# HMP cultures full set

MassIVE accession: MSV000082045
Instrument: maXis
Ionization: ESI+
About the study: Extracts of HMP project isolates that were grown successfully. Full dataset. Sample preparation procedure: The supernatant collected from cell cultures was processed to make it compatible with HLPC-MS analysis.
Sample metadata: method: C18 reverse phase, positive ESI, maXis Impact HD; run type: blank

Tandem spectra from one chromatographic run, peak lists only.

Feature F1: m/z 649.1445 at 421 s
<pre>
82.9396	102
151.0218	133
163.0003	93
164.0015	84
182.8708	58
190.9960	111
207.0289	124
209.0006	89
211.0198	84
261.1168	98
288.0067	71
299.0063	75
301.0624	155
314.9375	111
320.9602	84
333.9285	71
353.9160	93
355.0538	186
357.0548	67
450.4834	93
476.9775	107
587.1158	71
642.1862	58
645.4149	84
646.2070	67
647.1704	84
647.5294	84
649.1474	999
</pre>

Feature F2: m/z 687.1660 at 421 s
<pre>
91.0565	40
191.0020	56
223.0633	607
224.0647	110
225.0424	215
226.0422	54
227.0402	59
267.0006	115
268.9774	38
281.0518	135
283.0257	63
285.0111	244
286.0124	51
297.0859	81
299.0599	384
300.0603	84
355.0695	999
356.0710	341
357.0671	150
358.0654	60
359.0244	60
371.1025	392
372.1019	125
373.1067	63
429.0899	170
430.0900	101
431.0946	39
445.1220	60
</pre>

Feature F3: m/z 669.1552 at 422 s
<pre>
91.0555	183
149.0455	118
169.0607	148
207.0348	380
208.9902	148
223.0699	349
225.0424	868
226.0385	236
267.0010	493
268.0030	126
268.9840	161
279.0001	144
281.0531	279
285.0100	462
297.0850	183
299.0592	515
300.0651	249
301.0567	144
347.0089	135
355.0692	999
356.0672	759
357.0629	523
359.0310	214
362.0393	166
371.1043	476
372.0970	170
429.0825	222
430.0900	218
</pre>

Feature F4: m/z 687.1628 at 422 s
<pre>
209.0165	95
223.0376	86
223.0635	609
224.0656	141
225.0435	463
226.0462	99
278.9798	79
281.0531	214
285.0066	190
286.0088	112
297.0833	375
298.0744	101
299.0618	282
300.0689	119
341.0276	117
355.0716	999
356.0367	82
356.0745	368
357.0701	238
371.1018	360
372.0906	82
373.0676	187
373.0936	179
374.1037	108
429.0926	220
430.0697	86
431.0897	90
684.5161	84
</pre>

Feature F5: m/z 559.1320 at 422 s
<pre>
149.0360	47
174.9068	62
179.0107	39
207.0240	62
225.0596	54
226.0397	41
253.9099	47
267.9987	43
296.9209	37
301.0605	37
315.0925	30
317.8854	41
326.9703	47
350.9300	65
362.8000	41
371.1140	32
372.7181	54
373.1087	58
374.0746	37
380.8661	52
385.2372	50
409.9437	47
507.6886	65
556.1338	34
557.1348	32
557.1897	54
557.2225	39
559.1334	999
</pre>

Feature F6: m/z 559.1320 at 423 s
<pre>
80.9495	22
99.9847	27
132.9818	25
139.9783	34
153.0753	23
206.9939	25
207.0302	24
223.0592	33
256.9529	26
259.1115	23
286.8343	31
295.8934	23
319.9044	25
342.7722	37
357.0545	37
357.0876	34
359.0188	32
361.0179	33
372.1138	46
385.2422	27
415.0352	24
420.7397	26
432.0775	31
445.3237	25
472.2287	25
557.1382	82
557.2152	26
559.1285	999
</pre>

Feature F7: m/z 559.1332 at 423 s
<pre>
125.0370	32
148.0497	20
151.0246	22
175.0358	41
217.0653	33
239.9788	21
282.0153	23
282.8474	27
284.0290	21
284.8278	25
289.1758	24
290.8029	31
299.0808	21
302.0489	24
319.2001	35
343.9013	24
344.9747	21
357.0596	35
373.0590	22
373.1151	33
450.1241	25
464.9870	38
467.2028	24
503.1075	22
503.1901	44
506.4873	32
553.2388	21
559.1320	999
</pre>

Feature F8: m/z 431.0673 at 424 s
<pre>
91.0571	223
92.0550	81
120.9832	78
142.1288	74
178.9664	88
187.0746	81
193.9835	74
207.0327	74
207.9884	81
238.9689	84
268.9844	186
278.2414	81
283.0301	240
285.0106	321
299.0602	111
314.9321	169
326.9665	169
327.9699	105
332.9385	91
342.9961	78
344.9750	999
345.9758	277
346.9789	159
355.0797	135
361.0280	98
415.0388	591
416.0414	105
417.0225	111
</pre>

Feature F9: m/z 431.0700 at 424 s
<pre>
91.0575	325
109.1012	75
162.9087	78
178.9619	84
214.9847	93
225.0458	81
266.9943	105
268.9857	196
269.9928	147
283.0312	265
285.0073	211
286.0190	84
287.0071	75
299.0595	144
326.9126	87
326.9580	108
327.9652	84
344.9753	764
345.9690	433
346.9738	316
347.9802	147
355.0705	144
362.9930	93
382.4485	96
415.0338	999
416.0311	283
417.0352	129
429.4263	84
</pre>

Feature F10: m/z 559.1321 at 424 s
<pre>
156.8890	32
189.0168	45
207.9925	54
213.9151	60
215.0840	39
226.1245	39
241.0890	33
246.8504	30
267.0161	39
268.9694	56
281.0465	39
283.0378	39
284.9603	33
290.9493	33
299.0505	32
326.9733	41
342.9925	41
344.8566	33
344.9851	58
356.0855	43
372.1132	43
399.7686	54
403.7541	37
409.1178	37
443.1473	35
557.1357	48
557.4203	39
559.1324	999
</pre>

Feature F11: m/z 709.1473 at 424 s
<pre>
147.1160	77
167.0522	67
177.0989	48
209.1166	40
222.0205	46
235.0368	48
272.9076	57
284.8170	40
284.9947	65
287.8810	40
297.0658	52
299.0799	61
311.1151	40
358.0723	44
359.0405	38
375.1102	48
402.7408	42
486.6788	42
494.8350	46
508.9913	42
509.8299	42
534.0882	48
559.6157	42
567.9067	44
636.1129	42
662.0549	48
707.1944	67
709.1457	999
</pre>

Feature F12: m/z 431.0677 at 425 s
<pre>
90.9780	123
91.0556	127
138.9894	192
179.9681	111
196.9716	106
235.0024	119
240.9604	111
250.0102	119
266.9974	192
268.9799	348
269.9892	106
278.9863	131
283.0310	471
285.0080	888
286.0110	168
299.0622	115
304.0224	156
314.9349	139
315.9282	115
326.9659	237
344.9752	708
345.9762	201
355.0660	225
356.0638	135
415.0316	999
416.0252	188
417.0308	176
418.0327	131
</pre>

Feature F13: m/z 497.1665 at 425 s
<pre>
75.0445	23
80.9423	34
137.0563	29
140.8916	28
158.9628	37
194.0137	23
199.0163	49
226.8315	25
245.0014	49
261.1673	26
268.9772	28
283.8190	28
284.8350	36
285.0117	25
355.0703	39
356.0585	49
358.0890	46
373.9938	32
375.0806	53
379.7087	23
402.9600	28
418.0366	36
436.7383	23
470.8060	26
481.3365	45
483.9194	29
495.1619	32
497.1671	999
</pre>

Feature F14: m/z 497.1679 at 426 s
<pre>
117.9990	30
138.9144	31
143.0395	28
168.0398	18
180.8830	24
209.0404	17
223.0562	27
225.0477	20
236.9650	22
272.0229	28
304.9483	20
357.0664	51
358.0793	23
359.0230	23
360.0392	20
365.8562	24
369.7963	27
375.0182	29
375.0804	25
376.0858	25
383.1685	19
384.9487	20
417.3839	23
436.8117	20
443.3050	33
455.9080	19
495.1960	70
497.1660	999
</pre>

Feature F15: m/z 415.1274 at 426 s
<pre>
91.0585	166
93.0517	63
111.0461	68
135.0634	60
167.9231	68
174.9024	63
196.9722	37
207.0341	47
217.0065	76
223.0001	71
226.9946	97
240.9438	34
265.0370	66
268.0200	45
268.9851	139
283.0231	108
283.0499	66
285.0120	555
287.0068	134
290.0018	45
301.0620	53
303.0168	45
344.9798	45
355.0714	999
356.0765	152
359.0249	150
413.0807	79
413.2514	42
</pre>

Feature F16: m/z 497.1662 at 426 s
<pre>
128.9614	56
129.1141	70
156.0716	62
173.0435	44
184.8870	79
216.8284	50
222.9979	79
235.0923	59
241.0357	59
253.9788	44
257.1891	62
269.9780	59
281.0514	70
283.7884	82
347.9774	70
357.0728	50
367.7144	79
393.9473	47
403.7062	38
460.1485	91
475.8347	35
494.2638	41
494.5490	44
495.3910	64
495.5859	38
497.1703	999
</pre>

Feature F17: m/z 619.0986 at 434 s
<pre>
80.9454	14
107.9641	15
149.0582	13
197.1169	11
207.1088	13
215.9988	11
222.0783	12
227.9104	10
232.9168	10
278.8256	10
284.8176	21
289.9580	14
307.9511	12
353.9543	12
355.1657	13
357.0457	11
367.2035	10
373.1013	11
394.7115	11
429.0784	15
447.1674	14
478.0164	12
521.7374	12
572.3941	13
615.2184	11
616.2222	19
617.1760	44
619.1001	999
</pre>

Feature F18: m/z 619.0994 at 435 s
<pre>
91.0569	11
149.0444	9
167.9994	11
193.9956	8
212.9116	8
223.0644	14
227.0377	11
247.0881	7
290.8196	9
291.1136	8
344.9526	10
360.0522	10
361.0386	8
384.1929	9
439.9355	10
455.9978	12
491.0464	9
509.0096	8
559.1218	10
560.1373	9
561.1427	10
565.0824	11
568.2019	14
575.0369	9
616.2108	11
616.8741	8
617.1888	19
619.0981	999
</pre>

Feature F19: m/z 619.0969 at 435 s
<pre>
99.0851	19
100.1131	12
149.0441	12
162.9099	14
174.9697	17
180.8752	16
196.9808	17
225.0418	20
248.9752	16
280.9524	12
284.8119	14
285.9495	15
300.8099	19
327.2318	12
342.8629	14
344.9916	19
360.0625	14
362.9686	15
417.0323	20
455.9928	21
494.9800	14
540.0026	19
565.0789	14
575.0952	20
605.1041	20
616.1711	17
617.0754	17
619.0968	999
</pre>

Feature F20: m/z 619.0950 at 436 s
<pre>
82.0245	29
145.0138	53
145.0371	36
192.8728	29
207.9475	39
210.0162	34
211.1467	46
215.9974	32
226.9098	47
243.9422	39
245.9386	54
267.9948	57
327.8125	36
329.2442	33
331.9620	33
355.0287	30
360.0375	42
393.9759	89
395.0230	27
402.7902	34
571.4144	33
581.2510	29
615.2354	29
616.1545	47
616.2028	67
617.1073	44
617.1840	53
619.0946	999
</pre>

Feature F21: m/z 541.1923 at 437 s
<pre>
135.0021	42
189.0240	72
208.0257	46
209.0167	50
217.8469	50
223.0630	260
224.0629	72
225.0396	129
226.0331	50
249.0479	56
267.0204	79
269.9673	44
281.0528	42
282.0492	44
282.2832	99
299.0665	89
300.0573	97
326.9920	70
335.0358	70
341.3406	52
433.8075	44
448.7248	56
522.3120	66
526.3429	54
531.5698	75
538.2038	79
538.5413	54
541.1874	999
</pre>

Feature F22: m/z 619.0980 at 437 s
<pre>
101.0488	16
109.0013	14
185.0960	13
193.0836	16
211.0046	13
212.9151	28
223.0638	20
224.0635	19
225.0629	27
288.9386	22
328.9822	13
403.3841	15
417.0195	13
420.9923	26
491.4366	15
493.0566	15
515.9291	13
559.1382	32
562.0493	14
565.0725	21
566.0805	16
584.1042	14
593.9379	16
615.2180	17
616.1586	22
617.1469	23
617.2048	36
619.0983	999
</pre>

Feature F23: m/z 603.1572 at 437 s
<pre>
75.0489	94
84.0045	102
206.0047	56
209.0307	56
215.0883	59
225.0595	92
226.0505	135
251.1068	59
275.0790	59
301.0641	48
302.0632	38
305.8766	79
332.8798	74
349.7850	48
355.0706	54
362.0339	48
383.0402	43
404.9607	46
411.0338	69
421.9842	59
456.1404	41
476.6697	66
536.6647	69
557.1561	46
600.2490	64
601.2018	61
601.4471	43
603.1588	999
</pre>

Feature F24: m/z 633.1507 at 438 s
<pre>
207.0351	6
209.0197	9
223.0621	12
224.0710	17
225.0555	15
226.0410	10
268.0052	7
269.9766	7
281.0538	7
285.0054	12
287.0061	7
300.0714	5
301.0635	10
355.0688	10
356.0598	7
357.0692	27
361.0249	7
362.0364	5
372.0972	11
373.0961	21
374.1057	7
431.0983	6
432.0807	7
631.1094	6
631.1765	7
633.1507	999
</pre>

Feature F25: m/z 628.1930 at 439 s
<pre>
149.0432	94
207.0351	147
209.0165	127
223.0633	816
224.0651	183
225.0436	797
226.0410	197
227.0331	130
265.0178	129
266.9981	315
281.0496	226
283.0307	107
285.0115	342
297.0851	137
299.0644	682
300.0625	182
301.0619	97
355.0705	982
356.0727	149
357.0660	119
359.0253	104
360.0293	94
371.1028	999
372.1017	295
373.1012	170
429.0951	198
445.1219	254
446.1257	149
</pre>

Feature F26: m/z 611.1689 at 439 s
<pre>
149.0448	165
167.0558	97
191.0005	86
207.0326	227
209.0124	154
223.0637	498
224.0643	110
225.0431	638
226.0436	138
227.0387	82
266.9994	365
268.9800	166
281.0510	178
283.0312	132
285.0099	589
286.0110	111
297.0822	87
299.0618	411
300.0633	116
355.0706	999
356.0708	325
357.0673	158
359.0294	159
371.1010	935
372.1024	289
373.0944	147
429.0882	187
445.1193	143
</pre>

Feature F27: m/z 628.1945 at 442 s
<pre>
149.0447	81
190.9996	84
207.0312	242
209.0113	102
223.0637	630
224.0644	96
225.0426	690
226.0425	135
266.9989	245
267.9993	89
268.9771	83
281.0503	207
283.0312	109
285.0092	329
286.0099	89
297.0812	244
299.0617	523
300.0625	137
301.0593	70
355.0699	839
356.0702	254
357.0661	99
359.0271	144
371.1016	999
372.1019	338
373.0973	173
429.0877	200
445.1200	180
</pre>

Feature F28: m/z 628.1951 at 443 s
<pre>
149.0437	51
167.0549	53
190.9996	57
207.0314	153
223.0634	620
224.0639	112
225.0428	416
226.0433	79
266.9989	137
281.0516	124
282.0515	54
285.0086	205
286.0099	55
297.0818	257
298.0824	73
299.0609	367
300.0622	79
355.0693	855
356.0697	289
357.0672	135
359.0268	115
371.1007	999
372.1019	320
373.0985	184
429.0876	205
430.0873	81
445.1186	171
446.1199	55
</pre>

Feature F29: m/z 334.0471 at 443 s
<pre>
101.9078	92
132.9646	88
151.0263	140
161.9867	110
168.0369	131
191.0001	118
195.0416	105
209.0289	136
211.0409	114
213.0123	101
225.0524	188
226.0379	149
227.0464	114
230.8654	105
252.0105	92
254.9870	92
260.0281	999
261.0298	364
262.0363	162
266.9958	171
287.0182	140
298.0378	193
308.9084	114
310.9721	202
312.9477	153
313.9514	96
323.0099	127
329.0121	118
</pre>

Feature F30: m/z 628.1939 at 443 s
<pre>
149.0439	51
167.0557	77
207.0327	110
209.0133	61
223.0630	482
224.0644	128
225.0430	393
226.0453	57
267.0004	128
267.9988	69
281.0507	133
283.0314	47
285.0103	205
286.0111	59
297.0825	185
299.0610	401
300.0640	79
355.0700	776
356.0697	176
357.0704	134
359.0290	115
371.1012	999
372.1031	249
373.0977	252
429.0874	198
430.0892	83
445.1187	185
446.1185	87
</pre>

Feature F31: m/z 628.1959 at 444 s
<pre>
149.0470	117
167.0507	84
191.0015	91
207.0322	229
209.0101	118
223.0636	769
224.0662	143
225.0443	361
226.0438	106
239.0945	87
266.9988	81
281.0505	129
283.0319	129
285.0101	203
297.0843	271
299.0625	420
300.0605	105
355.0700	854
356.0702	312
357.0657	156
359.0251	138
371.1011	999
372.1030	430
373.0947	240
429.0871	157
430.0891	106
445.1188	241
446.1175	76
</pre>

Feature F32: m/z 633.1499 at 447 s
<pre>
87.0393	8
207.0309	11
209.0372	7
225.0531	27
227.0440	8
249.9914	7
267.0137	10
281.0563	12
286.0096	14
297.0839	20
299.0643	35
300.0679	29
301.0652	12
355.0631	11
356.0674	9
357.0705	25
358.0754	7
361.0217	10
371.0970	21
372.1014	9
373.1000	18
431.0805	8
433.0913	8
447.1145	16
630.2008	7
631.1797	11
631.4283	8
633.1497	999
</pre>

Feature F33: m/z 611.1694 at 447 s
<pre>
149.0508	156
167.0548	95
207.0314	251
209.0060	89
223.0644	480
224.0661	184
225.0431	436
239.0934	105
250.9785	81
266.9976	146
268.9757	85
277.0076	73
281.0515	197
283.0346	85
285.0123	223
286.0060	132
298.0832	89
299.0625	239
300.0627	81
355.0676	711
356.0692	413
357.0667	138
359.0311	199
371.1022	999
372.0967	190
373.0952	211
445.1139	120
447.1115	75
</pre>

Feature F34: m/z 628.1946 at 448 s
<pre>
207.0339	323
209.0299	154
210.0056	154
223.0613	488
225.0414	515
226.0403	244
265.0291	143
266.0427	158
266.9746	154
266.9974	252
268.9799	173
281.0514	180
282.0506	263
283.0332	285
284.0222	146
285.0064	518
297.0749	315
299.0608	815
300.0548	143
355.0691	939
356.0708	357
357.0592	297
371.1015	999
372.1012	338
373.1075	154
374.0931	150
429.0891	150
445.1216	282
</pre>

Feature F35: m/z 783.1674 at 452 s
<pre>
147.0669	9
207.0299	23
209.0092	13
223.0645	48
224.0639	47
225.0452	26
226.0473	17
265.0207	8
281.0491	9
285.0060	9
285.0311	8
297.0803	14
299.0664	42
300.0636	26
301.0602	11
302.0638	11
355.0686	24
356.0711	30
357.0730	26
359.0236	9
371.1000	19
372.1046	30
373.1016	20
429.0868	15
430.0895	14
431.0913	9
447.1246	9
783.1667	999
</pre>

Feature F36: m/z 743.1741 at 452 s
<pre>
147.0629	59
207.0336	151
223.0633	187
225.0414	345
226.0420	97
227.0399	75
266.9986	280
267.9984	108
268.9768	178
281.0503	216
283.0268	77
285.0082	463
286.0081	101
297.0861	74
299.0619	374
300.0632	168
301.0600	66
355.0696	854
356.0680	374
357.0654	124
359.0303	111
371.1016	999
372.1037	269
373.1023	251
374.0795	68
429.0918	182
430.0909	153
445.1201	102
</pre>

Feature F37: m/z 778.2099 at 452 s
<pre>
149.0446	172
207.0304	166
223.0636	999
224.0646	203
225.0449	994
226.0423	157
266.9969	229
281.0531	380
283.0253	98
285.0093	384
286.0128	103
297.0805	317
299.0592	773
300.0631	255
301.0589	156
341.0189	131
355.0691	704
356.0720	194
357.0692	201
359.0316	250
360.0269	159
371.0984	944
372.1049	405
373.0960	118
429.0884	513
430.0886	146
431.0887	131
445.1209	175
</pre>

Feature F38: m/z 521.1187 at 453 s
<pre>
149.0475	24
190.9998	122
192.0001	34
207.0319	339
208.0330	72
209.0126	146
210.0126	32
223.0635	797
224.0645	102
225.0425	999
226.0426	190
227.0332	119
228.0261	31
248.9883	31
266.9982	64
281.0497	130
282.0536	45
283.0332	73
297.0800	37
299.0616	564
300.0605	134
301.0626	66
415.0411	23
</pre>

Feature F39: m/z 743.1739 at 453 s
<pre>
91.0567	87
167.0555	72
207.0317	77
209.0122	67
223.0643	347
225.0421	269
265.0180	66
267.0017	169
267.9998	150
268.9791	122
281.0481	113
283.0291	63
285.0092	475
286.0068	90
297.0820	59
299.0611	347
300.0585	79
301.0565	57
355.0708	861
356.0696	253
357.0669	191
359.0278	129
371.1008	999
372.1004	259
373.0931	136
429.0877	184
430.0898	107
431.0883	67
</pre>

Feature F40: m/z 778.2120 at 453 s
<pre>
149.0459	140
167.0546	125
207.0350	252
223.0627	944
224.0632	176
225.0432	841
226.0456	192
227.0370	155
266.9982	300
268.9795	115
281.0517	244
283.0357	162
285.0101	609
297.0821	296
299.0604	710
300.0598	192
301.0558	122
355.0705	398
356.0710	301
357.0673	208
359.0260	258
371.1031	999
372.0992	310
373.0938	188
429.0884	557
430.0890	132
431.0849	112
445.1190	232
</pre>

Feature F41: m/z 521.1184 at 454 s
<pre>
149.0438	23
191.0010	118
207.0323	217
208.0328	43
209.0121	135
210.0132	24
223.0635	999
224.0639	190
225.0434	626
226.0432	115
227.0246	84
265.0217	22
266.9992	40
281.0508	124
282.0518	32
283.0329	39
297.0836	44
299.0617	533
300.0620	111
301.0599	70
</pre>

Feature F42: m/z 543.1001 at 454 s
<pre>
80.9480	12
82.9484	15
191.0069	11
209.0232	15
210.0141	17
210.0309	15
211.0128	18
223.0676	43
224.0704	30
225.0049	13
225.0452	40
226.0423	46
227.0372	67
228.0709	13
235.1047	11
262.9865	15
268.0125	11
282.0638	14
283.0296	14
283.2901	12
286.8000	16
290.0480	14
299.0615	13
302.0596	17
306.9263	11
445.1129	19
540.5607	16
543.0988	999
</pre>

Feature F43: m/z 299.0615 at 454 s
<pre>
94.9455	89
115.9655	71
188.9586	74
190.9928	105
206.9926	83
207.0269	108
210.9904	71
211.0139	68
215.8918	80
220.9707	92
225.0466	204
229.0049	77
229.9969	86
243.0150	74
244.0173	74
248.9848	92
258.9864	99
265.0157	157
266.0191	71
266.9166	117
267.0006	293
280.0370	154
281.0542	469
283.0285	506
284.0334	157
285.0146	173
289.0414	111
299.0651	999
</pre>

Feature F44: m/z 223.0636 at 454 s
<pre>
75.0241	62
89.0640	67
96.9388	69
114.9985	45
142.9647	72
144.9237	57
149.0428	57
151.0224	92
156.9726	45
159.1177	45
160.9528	57
164.0792	94
165.9780	54
180.9753	64
182.9550	77
190.9999	200
192.0114	79
192.9928	35
199.0042	64
207.0314	999
208.0374	188
209.0136	265
209.9478	42
210.0132	109
223.0600	363
</pre>

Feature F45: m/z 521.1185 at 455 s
<pre>
149.0442	27
191.0011	98
207.0321	231
208.0332	28
209.0116	128
210.0117	25
223.0635	999
224.0643	201
225.0433	732
226.0429	150
227.0273	54
248.9884	22
265.0202	21
267.0007	35
281.0519	158
282.0521	31
283.0337	39
297.0821	52
299.0620	594
300.0625	159
301.0592	65
415.0392	24
</pre>

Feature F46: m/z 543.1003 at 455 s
<pre>
80.9498	7
113.0957	15
136.0858	9
167.0564	9
190.9999	17
207.0332	27
209.0336	15
223.0629	54
224.0672	23
225.0458	32
225.0628	32
226.0416	28
227.0413	24
229.0370	17
231.0161	8
266.0187	8
281.0381	12
282.2814	14
299.0552	9
299.1016	8
301.0624	12
302.8266	8
345.9901	8
378.9983	8
442.2010	8
505.0623	8
541.1949	8
543.0999	999
</pre>

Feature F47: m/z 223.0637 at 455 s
<pre>
91.0572	147
114.9593	191
117.9253	198
124.0852	169
133.9607	169
142.9613	242
162.9679	125
164.0809	125
169.0353	242
176.9853	242
187.0081	103
188.9983	132
189.0370	95
190.9979	448
191.0186	287
191.9976	132
196.9739	103
200.8582	184
206.9917	250
207.0318	639
208.0379	184
209.0110	874
209.9450	132
210.0122	375
210.9890	110
212.0463	95
223.0623	999
</pre>

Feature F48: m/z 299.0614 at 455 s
<pre>
133.1041	124
147.0138	39
151.1546	47
173.0014	60
176.9843	43
190.9976	54
205.1851	43
207.0327	39
210.9841	49
225.0428	133
227.0218	51
233.9145	75
241.9490	39
248.9844	120
250.9964	135
253.0091	41
265.0256	180
267.0025	242
269.9330	71
278.9824	41
281.0547	238
282.0485	47
282.1771	39
283.0396	118
284.0375	60
285.0342	69
289.0485	64
299.0630	999
</pre>

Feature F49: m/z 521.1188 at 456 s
<pre>
147.0651	42
149.0446	109
167.0559	65
190.9995	74
207.0317	222
208.0355	41
209.0129	109
223.0633	999
224.0642	173
225.0435	782
226.0445	126
227.0389	125
248.9866	38
265.0184	47
266.9977	55
281.0517	216
282.0504	51
283.0345	69
297.0845	52
299.0614	718
300.0610	193
301.0591	114
344.9782	55
355.0732	29
359.0307	54
415.0375	90
416.0369	33
503.1066	32
</pre>

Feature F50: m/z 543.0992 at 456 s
<pre>
195.9903	18
209.0280	17
223.0643	70
223.1038	20
224.0660	34
225.0365	48
225.0598	76
226.0480	20
227.0214	23
227.0608	32
229.0278	15
229.7784	14
230.0168	15
232.0021	22
250.7832	24
281.0535	16
298.0808	15
300.0625	15
316.0189	19
336.0456	18
344.9868	16
361.0986	21
419.9976	15
445.0808	22
528.0469	18
530.2486	22
541.1292	28
543.0984	999
</pre>

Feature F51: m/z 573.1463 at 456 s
<pre>
149.0444	20
167.0544	9
208.0294	12
210.0136	9
223.0644	34
225.0368	23
225.0720	23
226.0444	17
227.0408	18
237.0783	45
238.0784	20
239.0798	34
266.9994	11
281.0561	11
283.0449	17
286.9974	11
299.0602	12
299.0999	12
300.0646	29
301.0616	43
302.0623	11
356.0437	11
357.0674	11
361.0236	10
372.0994	11
373.1002	31
563.5492	9
573.1478	999
</pre>
